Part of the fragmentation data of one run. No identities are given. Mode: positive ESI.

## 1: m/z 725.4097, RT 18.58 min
#peak_mz rel_int
213.125 19.6
245.149 27.3
259.130 13.7
285.182 18.0
313.181 17.3
317.214 26.9
329.205 13.2
331.188 20.9
345.208 51.2
346.208 18.3
363.213 100.0
364.224 27.4
377.238 11.4
403.240 12.7
569.353 13.9
597.347 14.7
601.372 13.6
615.356 12.8
619.389 13.8
629.388 21.2
633.370 18.2
647.387 44.7
648.393 22.5
657.364 17.2
661.387 35.1
662.430 16.5
665.392 23.6
675.377 38.8
676.387 19.1
679.410 43.6
680.417 22.0
689.399 16.3
693.388 43.4
694.398 28.0
707.414 39.5
708.396 17.4

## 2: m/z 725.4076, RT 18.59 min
#peak_mz rel_int
213.124 18.7
241.115 11.6
245.153 20.1
259.135 9.9
285.184 21.9
299.197 11.8
303.195 18.5
313.177 21.0
317.213 29.9
331.188 16.9
345.204 61.1
346.207 14.5
349.201 14.0
363.215 100.0
364.219 25.5
597.366 12.8
611.381 15.3
615.360 19.4
629.382 16.8
633.383 14.5
643.392 12.4
647.384 54.3
648.388 24.5
657.369 12.6
661.381 33.3
662.400 14.3
665.413 22.6
675.384 19.3
676.401 15.1
679.417 46.4
680.418 26.0
689.394 11.6
693.398 49.6
694.405 18.6
707.408 42.5
708.414 22.8

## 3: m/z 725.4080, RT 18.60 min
#peak_mz rel_int
213.122 14.2
245.154 24.2
259.124 11.2
285.186 28.0
297.183 9.5
299.197 20.6
313.184 17.6
317.216 22.5
325.171 10.0
331.192 18.0
345.205 74.9
346.205 13.2
349.199 15.7
363.214 100.0
364.220 34.1
587.357 10.3
615.357 12.6
629.375 22.9
633.394 10.5
647.386 58.4
648.400 15.6
657.380 15.5
661.382 24.0
662.387 13.4
662.457 9.9
665.409 18.0
675.388 28.9
675.483 10.8
676.382 18.6
679.414 50.1
680.417 16.9
689.393 12.3
693.397 38.0
694.407 13.6
707.405 37.3
708.415 22.6

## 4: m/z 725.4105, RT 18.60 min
#peak_mz rel_int
213.124 14.5
245.151 22.4
285.183 23.4
299.202 18.4
303.193 15.1
313.177 14.9
315.155 13.4
317.208 30.2
331.191 21.4
345.205 62.0
346.208 18.2
357.208 15.0
363.216 100.0
364.217 29.8
615.386 20.7
616.367 11.9
625.354 13.1
629.384 27.7
630.360 19.1
633.373 20.6
647.383 51.4
648.398 21.4
657.373 24.3
661.387 35.9
662.394 13.3
665.395 20.3
675.387 27.9
676.383 14.7
679.422 49.5
680.419 28.1
693.403 46.7
694.407 31.7
707.410 37.9
708.395 25.6
708.437 23.8
725.418 74.5

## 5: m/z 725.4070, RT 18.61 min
#peak_mz rel_int
213.127 21.0
245.151 16.9
259.160 12.3
285.184 22.4
299.202 16.9
303.192 9.6
313.181 10.2
317.211 28.6
329.202 11.9
331.191 15.0
345.205 56.3
346.208 14.1
363.213 100.0
364.215 19.7
597.342 12.9
615.381 18.5
616.372 10.3
629.389 18.9
630.384 14.9
633.385 13.2
643.375 12.5
647.392 45.1
648.391 20.7
657.382 11.5
661.386 37.8
662.395 26.0
665.414 16.5
675.384 32.3
676.404 23.8
679.420 41.7
680.422 17.7
693.394 42.5
694.399 18.5
695.405 10.4
707.422 31.6
708.430 18.3

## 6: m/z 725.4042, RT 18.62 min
#peak_mz rel_int
213.127 13.5
245.155 24.5
259.161 10.3
285.187 28.6
299.194 16.4
303.187 13.7
313.186 11.5
317.211 24.7
329.233 11.4
331.192 18.4
345.207 57.6
346.205 17.4
363.215 100.0
364.220 23.6
615.371 14.7
616.367 12.4
620.396 10.8
629.393 16.9
630.369 9.9
633.362 18.5
633.413 14.0
643.404 10.9
647.385 48.9
648.393 27.4
657.390 14.3
661.394 28.0
665.422 13.9
666.401 11.9
675.391 23.9
676.383 20.9
679.418 36.1
680.425 16.3
693.400 47.0
694.403 13.2
707.413 33.3
708.422 25.9

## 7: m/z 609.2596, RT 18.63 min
#peak_mz rel_int
143.100 5.6
211.178 5.3
473.356 5.6
609.268 100.0

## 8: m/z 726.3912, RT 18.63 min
#peak_mz rel_int
213.129 16.8
245.154 17.8
259.162 13.5
269.185 13.2
285.183 20.7
297.185 14.0
299.201 13.8
313.186 24.2
315.192 21.2
317.211 34.9
325.216 15.2
331.192 25.8
345.204 56.5
346.223 14.2
349.197 13.6
363.216 100.0
364.225 38.1
375.233 13.3
615.392 18.5
629.404 27.4
630.414 14.1
633.375 27.5
647.398 41.0
648.391 21.4
657.369 15.9
661.408 39.3
662.392 24.3
665.392 21.6
675.393 29.1
676.384 17.4
679.423 54.3
680.414 29.5
693.406 53.0
694.398 16.6
707.414 52.5
708.398 18.1

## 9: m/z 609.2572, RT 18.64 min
#peak_mz rel_int
205.205 100.0
273.145 69.7

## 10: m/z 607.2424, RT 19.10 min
#peak_mz rel_int
303.215 45.1
360.678 45.1
377.737 56.7
441.218 44.3
541.271 55.7
542.317 46.0
547.225 100.0

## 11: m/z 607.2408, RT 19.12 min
#peak_mz rel_int
176.139 41.5
207.134 46.9
226.152 51.5
251.203 37.7
277.241 40.8
491.209 39.2
547.230 100.0
548.212 50.8
555.387 43.9
579.282 38.5

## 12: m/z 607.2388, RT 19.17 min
#peak_mz rel_int
169.148 37.7
193.161 40.2
390.974 45.5
418.341 39.0
502.195 36.4
547.211 66.9
570.315 33.1
579.263 100.0
580.227 42.8

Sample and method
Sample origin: Eremophila simulans
Instrument: micrOTOF-Q II
This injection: setting: eremean; phylogenetic clade: h12; material: leaf extract
Dataset: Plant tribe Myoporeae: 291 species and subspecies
